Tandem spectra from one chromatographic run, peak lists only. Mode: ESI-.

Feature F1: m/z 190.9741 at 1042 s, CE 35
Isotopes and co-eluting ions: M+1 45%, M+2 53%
• 74.9925 — 1;
• 90.9701 — 2;
• 132.9834 — 2;
• 134.9807 — 1;
• 150.9585 — 2;
• 164.9387 — 6;
• 190.9742 — 100

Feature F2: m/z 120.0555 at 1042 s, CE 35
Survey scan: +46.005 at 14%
• 61.9126 — 1;
• 61.9871 — 2;
• 65.0133 — 4;
• 79.0289 — 4;
• 85.0074 — 1;
• 93.0083 — 1;
• 94.9918 — 3;
• 120.0556 — 100

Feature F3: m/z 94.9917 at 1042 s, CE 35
• 76.9688 — 100;
• 94.9917 — 24

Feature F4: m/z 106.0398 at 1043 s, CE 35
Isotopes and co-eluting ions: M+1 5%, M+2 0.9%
• 64.0181 — 12;
• 65.0133 — 15;
• 66.9194 — 1;
• 79.0289 — 1;
• 84.0460 — 1;
• 98.0774 — 1;
• 106.0399 — 100

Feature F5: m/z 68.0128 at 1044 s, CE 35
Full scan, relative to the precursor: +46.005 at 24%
• 50.0024 — 37;
• 65.9973 — 4;
• 68.0129 — 100

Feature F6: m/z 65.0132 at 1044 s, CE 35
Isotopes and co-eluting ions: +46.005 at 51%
• 64.0054 — 3;
• 64.9691 — 1;
• 65.0133 — 100

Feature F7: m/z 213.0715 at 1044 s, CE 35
• 63.9612 — 44;
• 64.9690 — 100;
• 92.0493 — 13;
• 93.0527 — 16;
• 136.0428 — 15;
• 141.0006 — 17;
• 142.0041 — 21;
• 147.0999 — 36;
• 149.1155 — 57;
• 157.0151 — 11

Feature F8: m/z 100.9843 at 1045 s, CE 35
• 56.9946 — 49;
• 58.0287 — 51;
• 60.9920 — 32;
• 67.9192 — 11;
• 74.9926 — 100;
• 98.0743 — 10

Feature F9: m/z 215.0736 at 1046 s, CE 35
• 65.9570 — 13;
• 66.9648 — 24;
• 93.0527 — 4;
• 143.9998 — 5;
• 144.0080 — 5;
• 147.0999 — 9;
• 148.9610 — 20;
• 149.1155 — 15;
• 174.9403 — 5;
• 215.0736 — 100

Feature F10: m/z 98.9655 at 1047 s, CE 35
• 75.9514 — 100

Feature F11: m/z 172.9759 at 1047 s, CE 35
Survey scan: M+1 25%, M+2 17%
• 65.0133 — 4;
• 74.9926 — 49;
• 90.9701 — 12;
• 132.0557 — 7;
• 132.9833 — 100;
• 133.9840 — 3;
• 146.0349 — 6;
• 154.9468 — 8;
• 154.9589 — 12;
• 172.9760 — 90

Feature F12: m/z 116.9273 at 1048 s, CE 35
• 56.0315 — 1;
• 57.0334 — 1;
• 59.0127 — 2;
• 73.0283 — 7;
• 74.9926 — 1;
• 75.8931 — 1;
• 90.0085 — 12;
• 98.0045 — 1;
• 99.9245 — 19;
• 116.9274 — 100

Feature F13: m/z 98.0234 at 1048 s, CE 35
• 52.9303 — 2;
• 64.0251 — 3;
• 64.0651 — 3;
• 70.0286 — 3;
• 98.0235 — 100

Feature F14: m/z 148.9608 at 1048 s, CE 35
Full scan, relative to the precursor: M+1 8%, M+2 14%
• 74.9926 — 55;
• 148.9609 — 100

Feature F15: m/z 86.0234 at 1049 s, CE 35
• 56.1250 — 6;
• 66.7256 — 5;
• 69.0171 — 6;
• 69.5048 — 6;
• 69.5228 — 9;
• 70.3258 — 5;
• 71.3766 — 6;
• 86.0234 — 100

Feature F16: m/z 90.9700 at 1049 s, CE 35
• 50.0024 — 4;
• 59.9661 — 1;
• 64.0054 — 1;
• 64.0179 — 1;
• 74.9895 — 10;
• 82.9313 — 1;
• 90.9701 — 100

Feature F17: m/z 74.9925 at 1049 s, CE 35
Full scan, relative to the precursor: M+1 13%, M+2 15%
• 74.9926 — 100

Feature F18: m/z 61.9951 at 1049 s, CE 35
• 60.9919 — 1;
• 61.9872 — 100;
• 61.9952 — 36

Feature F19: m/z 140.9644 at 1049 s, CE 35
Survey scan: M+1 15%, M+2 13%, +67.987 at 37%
• 63.9613 — 6;
• 74.9926 — 100

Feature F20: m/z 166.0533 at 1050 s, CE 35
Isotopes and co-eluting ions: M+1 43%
• 65.0134 — 3;
• 67.0290 — 3;
• 74.9925 — 3;
• 79.9561 — 44;
• 80.9639 — 3;
• 81.0445 — 3;
• 82.0398 — 4;
• 97.0396 — 3;
• 124.0505 — 11;
• 166.0536 — 100

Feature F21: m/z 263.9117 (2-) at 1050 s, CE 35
• 215.9372 — 63;
• 224.9424 — 100;
• 225.4430 — 31;
• 228.9269 — 27;
• 237.9324 — 92;
• 238.4324 — 45;
• 250.9098 — 41;
• 250.9221 — 88;
• 259.9272 — 52;
• 263.9114 — 35

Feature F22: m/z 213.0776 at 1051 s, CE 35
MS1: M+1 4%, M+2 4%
• 63.9612 — 9;
• 64.9691 — 19;
• 92.0494 — 3;
• 93.0527 — 4;
• 136.0428 — 2;
• 141.0006 — 4;
• 142.0042 — 5;
• 147.0999 — 7;
• 149.1156 — 11;
• 213.0781 — 100

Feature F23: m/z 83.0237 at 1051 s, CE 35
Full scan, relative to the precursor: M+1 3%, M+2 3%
• 65.0133 — 1;
• 83.0238 — 100

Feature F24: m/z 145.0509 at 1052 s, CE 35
• 65.0132 — 7;
• 74.8842 — 4;
• 77.0133 — 11;
• 79.0287 — 4;
• 81.0443 — 4;
• 118.0399 — 100;
• 136.1056 — 3;
• 142.9230 — 4;
• 145.0509 — 40

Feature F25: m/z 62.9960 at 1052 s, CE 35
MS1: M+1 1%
• 62.9961 — 100

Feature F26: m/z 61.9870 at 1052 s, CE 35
• 60.9919 — 1;
• 61.9871 — 100;
• 61.9952 — 35

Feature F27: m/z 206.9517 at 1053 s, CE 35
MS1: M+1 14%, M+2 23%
• 74.9926 — 1;
• 132.9833 — 7;
• 148.9606 — 1;
• 188.9412 — 1;
• 206.9518 — 100

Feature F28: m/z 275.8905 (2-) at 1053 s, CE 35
• 74.9925 — 16;
• 209.9499 — 15;
• 236.9222 — 39;
• 249.4299 — 23;
• 249.9118 — 85;
• 249.9286 — 24;
• 249.9657 — 100;
• 250.4128 — 21;
• 253.9124 — 15;
• 262.9162 — 38

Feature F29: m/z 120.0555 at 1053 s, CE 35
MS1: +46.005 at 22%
• 61.9871 — 1;
• 65.0133 — 4;
• 77.0132 — 1;
• 79.0289 — 4;
• 80.0205 — 1;
• 93.0082 — 2;
• 94.9918 — 4;
• 102.8942 — 1;
• 105.0319 — 2;
• 120.0556 — 100

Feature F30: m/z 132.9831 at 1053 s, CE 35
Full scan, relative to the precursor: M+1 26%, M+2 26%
• 65.0133 — 2;
• 67.0289 — 1;
• 74.9925 — 8;
• 82.0399 — 1;
• 91.0289 — 2;
• 93.0001 — 3;
• 106.0397 — 1;
• 132.9832 — 100

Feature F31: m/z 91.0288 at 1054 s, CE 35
• 50.0024 — 24;
• 59.9661 — 2;
• 64.0180 — 7;
• 74.9895 — 38;
• 91.0289 — 100

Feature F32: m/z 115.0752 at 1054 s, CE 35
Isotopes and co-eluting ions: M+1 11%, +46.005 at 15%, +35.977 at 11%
• 55.0152 — 4;
• 66.9112 — 4;
• 71.0126 — 8;
• 71.0490 — 11;
• 73.0394 — 20;
• 74.9925 — 45;
• 76.0930 — 5;
• 97.9301 — 4;
• 110.1157 — 4;
• 115.0752 — 100

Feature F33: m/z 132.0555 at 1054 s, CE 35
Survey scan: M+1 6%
• 58.0286 — 3;
• 64.0180 — 4;
• 65.0133 — 13;
• 67.0289 — 62;
• 74.9926 — 25;
• 81.0446 — 19;
• 91.0289 — 100;
• 92.9999 — 4;
• 105.0446 — 34;
• 132.0557 — 93

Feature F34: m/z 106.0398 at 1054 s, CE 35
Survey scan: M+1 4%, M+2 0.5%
• 62.9014 — 1;
• 64.0181 — 10;
• 65.0133 — 15;
• 68.9814 — 1;
• 79.0290 — 1;
• 106.0399 — 100

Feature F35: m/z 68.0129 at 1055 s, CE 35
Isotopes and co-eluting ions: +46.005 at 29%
• 50.0024 — 34;
• 65.9973 — 3;
• 68.0130 — 100

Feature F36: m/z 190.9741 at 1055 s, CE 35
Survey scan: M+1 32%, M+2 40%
• 74.9925 — 1;
• 90.9701 — 2;
• 132.9833 — 2;
• 134.9808 — 1;
• 150.9585 — 2;
• 164.9386 — 6;
• 190.9742 — 100

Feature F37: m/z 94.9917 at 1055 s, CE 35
• 76.9688 — 100;
• 94.9917 — 27

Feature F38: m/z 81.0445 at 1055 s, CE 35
• 62.0199 — 1;
• 64.0180 — 6;
• 65.0133 — 16;
• 75.9554 — 1;
• 77.9082 — 1;
• 78.9579 — 1;
• 81.0446 — 100

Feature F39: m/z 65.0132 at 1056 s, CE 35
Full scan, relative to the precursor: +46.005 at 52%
• 64.0054 — 3;
• 64.9691 — 1;
• 65.0133 — 100

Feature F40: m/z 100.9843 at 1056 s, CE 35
• 56.9946 — 66;
• 57.0333 — 17;
• 58.0287 — 80;
• 60.9919 — 25;
• 61.0607 — 14;
• 74.9926 — 100;
• 75.9838 — 15;
• 82.9614 — 15

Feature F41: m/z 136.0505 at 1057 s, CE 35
• 65.0133 — 27;
• 67.0290 — 22;
• 77.0133 — 20;
• 78.9579 — 20;
• 95.0239 — 31;
• 96.0316 — 50;
• 106.0398 — 41;
• 109.0396 — 36;
• 118.0399 — 45;
• 136.0507 — 100

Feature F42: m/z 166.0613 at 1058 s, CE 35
• 58.0286 — 4;
• 74.9926 — 6;
• 79.9562 — 100;
• 80.9640 — 8;
• 81.0448 — 6;
• 82.0399 — 7;
• 97.0396 — 7;
• 122.0321 — 4;
• 124.0505 — 7;
• 139.0504 — 6

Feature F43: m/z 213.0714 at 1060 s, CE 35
• 63.9612 — 43;
• 64.9691 — 100;
• 92.0494 — 14;
• 93.0527 — 17;
• 136.0428 — 13;
• 141.0006 — 17;
• 142.0042 — 22;
• 147.0999 — 38;
• 149.1155 — 58;
• 157.0152 — 12

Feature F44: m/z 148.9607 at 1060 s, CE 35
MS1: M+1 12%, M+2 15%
• 74.9925 — 57;
• 148.9608 — 100

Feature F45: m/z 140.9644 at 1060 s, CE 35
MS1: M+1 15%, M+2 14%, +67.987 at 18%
• 63.9612 — 5;
• 74.9925 — 100

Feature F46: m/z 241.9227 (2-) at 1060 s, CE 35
• 74.9926 — 82;
• 202.9537 — 31;
• 215.9439 — 42;
• 216.4443 — 14;
• 222.1096 — 20;
• 228.9332 — 84;
• 229.4335 — 26;
• 241.9228 — 100;
• 251.4396 — 19;
• 330.9142 — 15

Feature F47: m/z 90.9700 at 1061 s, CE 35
• 50.0024 — 3;
• 59.9644 — 1;
• 59.9660 — 2;
• 64.0180 — 1;
• 64.0621 — 1;
• 74.9895 — 10;
• 75.9610 — 1;
• 90.9701 — 100

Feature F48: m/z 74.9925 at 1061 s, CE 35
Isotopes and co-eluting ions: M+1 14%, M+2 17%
• 74.9926 — 100

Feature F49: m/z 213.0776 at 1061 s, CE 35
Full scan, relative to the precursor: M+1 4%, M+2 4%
• 63.9612 — 10;
• 64.9690 — 22;
• 92.0493 — 3;
• 93.0527 — 4;
• 136.0428 — 3;
• 141.0006 — 4;
• 142.0042 — 5;
• 147.0999 — 8;
• 149.1155 — 11;
• 213.0780 — 100

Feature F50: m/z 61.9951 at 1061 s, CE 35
• 60.9919 — 1;
• 61.9872 — 100;
• 61.9952 — 38

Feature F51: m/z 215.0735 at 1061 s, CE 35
• 65.9570 — 12;
• 66.9648 — 23;
• 93.0527 — 4;
• 143.9998 — 5;
• 144.0081 — 5;
• 147.0998 — 8;
• 148.9609 — 19;
• 149.1155 — 12;
• 174.9402 — 5;
• 215.0736 — 100

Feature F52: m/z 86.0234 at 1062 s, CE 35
• 59.2060 — 8;
• 69.4737 — 12;
• 69.6064 — 8;
• 72.5214 — 10;
• 82.0129 — 8;
• 86.0235 — 100

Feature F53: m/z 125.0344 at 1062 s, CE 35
• 67.0289 — 59;
• 82.0285 — 51;
• 125.0344 — 100

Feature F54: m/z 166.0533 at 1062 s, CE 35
• 74.9926 — 2;
• 79.9561 — 51;
• 80.9639 — 3;
• 81.0447 — 2;
• 82.0399 — 4;
• 97.0395 — 4;
• 109.0397 — 2;
• 124.0507 — 6;
• 139.0504 — 3;
• 166.0536 — 100

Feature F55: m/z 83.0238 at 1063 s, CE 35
• 56.0003 — 1;
• 65.0133 — 1;
• 65.9973 — 1;
• 68.0003 — 1;
• 83.0238 — 100

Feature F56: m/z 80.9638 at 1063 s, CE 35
• 63.9612 — 1;
• 63.9964 — 1;
• 64.0181 — 4;
• 65.0133 — 16;
• 80.9639 — 100

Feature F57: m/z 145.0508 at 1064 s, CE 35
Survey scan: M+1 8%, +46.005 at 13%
• 64.0180 — 5;
• 65.0133 — 5;
• 67.0496 — 4;
• 72.0540 — 4;
• 77.0133 — 9;
• 91.0292 — 3;
• 100.9245 — 4;
• 104.0241 — 5;
• 118.0399 — 100;
• 145.0509 — 42

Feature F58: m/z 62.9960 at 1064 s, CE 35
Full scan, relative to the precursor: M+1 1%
• 62.9961 — 100

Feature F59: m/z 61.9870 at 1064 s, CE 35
• 60.9919 — 1;
• 61.9872 — 100;
• 61.9952 — 37

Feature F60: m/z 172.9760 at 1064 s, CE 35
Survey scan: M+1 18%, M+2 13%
• 65.0132 — 5;
• 74.9926 — 45;
• 90.9701 — 11;
• 91.0289 — 4;
• 132.0556 — 8;
• 132.9833 — 100;
• 146.0350 — 6;
• 154.9468 — 7;
• 154.9588 — 12;
• 172.9760 — 89

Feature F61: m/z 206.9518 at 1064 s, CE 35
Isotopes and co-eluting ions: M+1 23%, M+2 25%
• 74.9925 — 1;
• 132.9832 — 7;
• 206.9519 — 100

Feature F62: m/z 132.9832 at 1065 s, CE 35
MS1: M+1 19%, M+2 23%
• 65.0132 — 2;
• 67.0289 — 1;
• 74.9926 — 9;
• 82.0398 — 1;
• 91.0290 — 2;
• 92.0244 — 1;
• 93.0001 — 3;
• 106.0398 — 1;
• 132.9833 — 100

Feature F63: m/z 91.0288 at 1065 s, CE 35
• 50.0024 — 20;
• 59.9661 — 5;
• 68.9843 — 3;
• 74.9895 — 48;
• 83.9754 — 3;
• 87.9610 — 3;
• 91.0289 — 100

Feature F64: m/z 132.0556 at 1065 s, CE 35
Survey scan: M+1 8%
• 64.0180 — 6;
• 65.0133 — 12;
• 67.0289 — 57;
• 74.9925 — 19;
• 81.0446 — 20;
• 90.0336 — 5;
• 91.0289 — 100;
• 93.0000 — 6;
• 105.0445 — 26;
• 132.0556 — 85

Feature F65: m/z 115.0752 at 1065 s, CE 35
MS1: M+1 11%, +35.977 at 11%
• 71.0126 — 7;
• 71.0491 — 12;
• 73.0395 — 19;
• 74.9926 — 47;
• 77.1015 — 4;
• 97.9300 — 6;
• 115.0753 — 100

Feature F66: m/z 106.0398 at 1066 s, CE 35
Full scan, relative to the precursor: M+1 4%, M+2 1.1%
• 64.0180 — 11;
• 65.0133 — 16;
• 79.0290 — 1;
• 106.0399 — 100

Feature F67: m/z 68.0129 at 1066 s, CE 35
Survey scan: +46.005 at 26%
• 50.0024 — 35;
• 65.9973 — 3;
• 68.0130 — 100

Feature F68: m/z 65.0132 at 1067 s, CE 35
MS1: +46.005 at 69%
• 64.0055 — 2;
• 64.9691 — 1;
• 65.0133 — 100

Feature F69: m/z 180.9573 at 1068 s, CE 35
• 74.9926 — 100;
• 75.9934 — 3;
• 140.9645 — 50;
• 154.0403 — 3;
• 158.9754 — 16;
• 180.9570 — 3

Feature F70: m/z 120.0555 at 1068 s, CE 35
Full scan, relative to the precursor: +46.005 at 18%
• 61.9871 — 3;
• 65.0133 — 3;
• 69.8941 — 1;
• 73.9318 — 1;
• 75.8935 — 1;
• 79.0290 — 2;
• 94.9917 — 6;
• 120.0556 — 100

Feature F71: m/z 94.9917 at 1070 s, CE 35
• 76.9688 — 100;
• 94.9918 — 29

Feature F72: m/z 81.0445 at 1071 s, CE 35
• 54.9370 — 1;
• 64.0179 — 4;
• 65.0133 — 15;
• 81.0445 — 100

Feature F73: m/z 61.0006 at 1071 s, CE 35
• 60.9919 — 100

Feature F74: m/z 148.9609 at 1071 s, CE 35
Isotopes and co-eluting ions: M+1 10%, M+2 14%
• 74.9926 — 54;
• 106.0398 — 3;
• 148.9609 — 100

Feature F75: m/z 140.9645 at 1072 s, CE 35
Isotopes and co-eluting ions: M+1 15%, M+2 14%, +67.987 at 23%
• 63.9613 — 7;
• 74.9926 — 100

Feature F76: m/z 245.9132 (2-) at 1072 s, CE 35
• 74.9925 — 99;
• 216.4556 — 100;
• 219.9338 — 68;
• 228.4511 — 31;
• 232.9223 — 96;
• 233.4242 — 44;
• 241.4414 — 40;
• 241.9397 — 38;
• 254.4310 — 49;
• 254.9299 — 63

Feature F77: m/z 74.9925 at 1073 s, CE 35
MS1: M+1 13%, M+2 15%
• 74.9926 — 100

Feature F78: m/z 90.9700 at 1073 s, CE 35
• 50.0024 — 5;
• 64.0858 — 1;
• 74.9895 — 11;
• 77.9817 — 1;
• 90.9701 — 100

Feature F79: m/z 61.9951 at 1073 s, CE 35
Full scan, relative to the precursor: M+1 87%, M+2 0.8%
• 60.9919 — 1;
• 61.9872 — 100;
• 61.9952 — 38

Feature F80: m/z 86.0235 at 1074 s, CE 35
• 52.3557 — 5;
• 55.4442 — 5;
• 56.5863 — 5;
• 62.0654 — 5;
• 67.3874 — 6;
• 71.1577 — 6;
• 75.4560 — 5;
• 79.4885 — 6;
• 86.0235 — 100

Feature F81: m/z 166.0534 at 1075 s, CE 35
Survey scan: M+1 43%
• 74.9925 — 4;
• 79.9561 — 43;
• 80.9639 — 4;
• 81.0446 — 3;
• 82.0398 — 3;
• 97.0394 — 4;
• 109.0396 — 3;
• 124.0506 — 7;
• 150.0078 — 2;
• 166.0536 — 100

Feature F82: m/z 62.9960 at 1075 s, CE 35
• 60.9919 — 1;
• 62.9962 — 100

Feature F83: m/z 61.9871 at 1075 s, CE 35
• 60.9919 — 1;
• 61.9872 — 100;
• 61.9952 — 37

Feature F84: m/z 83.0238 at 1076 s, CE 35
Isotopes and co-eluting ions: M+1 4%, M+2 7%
• 56.0004 — 1;
• 65.0133 — 2;
• 65.9973 — 1;
• 83.0238 — 100

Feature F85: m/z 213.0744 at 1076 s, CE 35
• 63.9612 — 9;
• 64.9690 — 21;
• 92.0493 — 3;
• 93.0527 — 3;
• 136.0427 — 3;
• 141.0005 — 4;
• 142.0041 — 5;
• 147.0998 — 7;
• 149.1154 — 11;
• 213.0779 — 100

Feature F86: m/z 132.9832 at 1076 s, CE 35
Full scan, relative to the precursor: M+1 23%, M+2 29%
• 65.0133 — 2;
• 67.0289 — 1;
• 74.9926 — 9;
• 82.0398 — 1;
• 91.0289 — 3;
• 92.0242 — 1;
• 92.0322 — 1;
• 93.0001 — 3;
• 106.0398 — 2;
• 132.9833 — 100

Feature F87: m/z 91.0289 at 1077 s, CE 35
• 50.0024 — 22;
• 59.9661 — 3;
• 64.0181 — 4;
• 72.9616 — 2;
• 72.9722 — 3;
• 74.9896 — 36;
• 91.0290 — 100

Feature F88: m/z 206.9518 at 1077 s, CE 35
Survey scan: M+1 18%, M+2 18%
• 74.9925 — 1;
• 132.9833 — 6;
• 188.9411 — 1;
• 206.9518 — 100

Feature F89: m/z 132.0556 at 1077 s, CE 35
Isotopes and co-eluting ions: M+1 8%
• 64.0180 — 8;
• 65.0133 — 16;
• 67.0289 — 65;
• 74.9926 — 18;
• 81.0446 — 20;
• 91.0289 — 100;
• 105.0446 — 30;
• 132.0557 — 93

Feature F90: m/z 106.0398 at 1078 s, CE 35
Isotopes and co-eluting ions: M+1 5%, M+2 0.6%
• 64.0181 — 10;
• 65.0133 — 13;
• 79.0290 — 1;
• 106.0399 — 100

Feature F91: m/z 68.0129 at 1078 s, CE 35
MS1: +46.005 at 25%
• 50.0024 — 41;
• 65.9973 — 2;
• 68.0129 — 100

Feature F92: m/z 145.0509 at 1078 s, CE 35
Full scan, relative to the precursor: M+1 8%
• 64.0180 — 5;
• 65.0133 — 12;
• 65.0606 — 4;
• 77.0134 — 10;
• 81.0687 — 5;
• 100.9248 — 5;
• 106.9137 — 3;
• 118.0399 — 100;
• 118.1048 — 4;
• 145.0510 — 36

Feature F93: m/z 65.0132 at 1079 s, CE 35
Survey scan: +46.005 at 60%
• 64.0055 — 2;
• 64.9690 — 1;
• 65.0133 — 100

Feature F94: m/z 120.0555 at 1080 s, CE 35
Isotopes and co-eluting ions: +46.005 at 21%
• 54.9882 — 1;
• 65.0133 — 5;
• 79.0289 — 5;
• 93.0082 — 2;
• 93.0332 — 1;
• 94.9919 — 4;
• 105.0319 — 1;
• 105.0528 — 1;
• 120.0555 — 100

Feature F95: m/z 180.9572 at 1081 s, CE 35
• 74.9926 — 100;
• 140.9646 — 38;
• 158.9753 — 14;
• 180.9571 — 4

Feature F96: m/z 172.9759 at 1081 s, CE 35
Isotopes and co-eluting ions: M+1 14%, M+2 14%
• 65.0133 — 4;
• 74.9926 — 52;
• 90.9702 — 14;
• 106.0398 — 3;
• 132.0558 — 5;
• 132.9833 — 100;
• 146.0351 — 3;
• 154.9470 — 6;
• 154.9590 — 11;
• 172.9761 — 88

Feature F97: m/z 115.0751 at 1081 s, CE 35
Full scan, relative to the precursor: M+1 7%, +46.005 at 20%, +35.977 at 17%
• 51.0325 — 3;
• 51.9542 — 3;
• 58.0287 — 4;
• 59.0125 — 4;
• 71.0126 — 6;
• 71.0490 — 19;
• 73.0395 — 23;
• 74.9926 — 46;
• 76.1006 — 4;
• 115.0753 — 100

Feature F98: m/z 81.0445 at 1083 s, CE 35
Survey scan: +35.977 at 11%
• 63.9643 — 1;
• 63.9744 — 1;
• 64.0180 — 4;
• 65.0133 — 17;
• 81.0446 — 100

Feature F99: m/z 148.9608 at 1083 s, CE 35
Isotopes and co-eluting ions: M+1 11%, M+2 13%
• 74.9926 — 62;
• 75.9934 — 2;
• 106.0399 — 2;
• 148.9609 — 100

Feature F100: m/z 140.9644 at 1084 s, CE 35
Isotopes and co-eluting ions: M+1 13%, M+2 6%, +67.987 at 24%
• 63.9612 — 5;
• 74.9926 — 100

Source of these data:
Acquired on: Q Exactive
Run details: material: marine particulate matter on filter; method: HILIC negative mode DDA; treatment: 13C7,15N-labelled homarine; setting: Puget Sound seawater, 8 m depth, summer; latitude and longitude as deposited: 48.15 N, 123.01 W; time: 12 hours; dose: 90 nM
Project: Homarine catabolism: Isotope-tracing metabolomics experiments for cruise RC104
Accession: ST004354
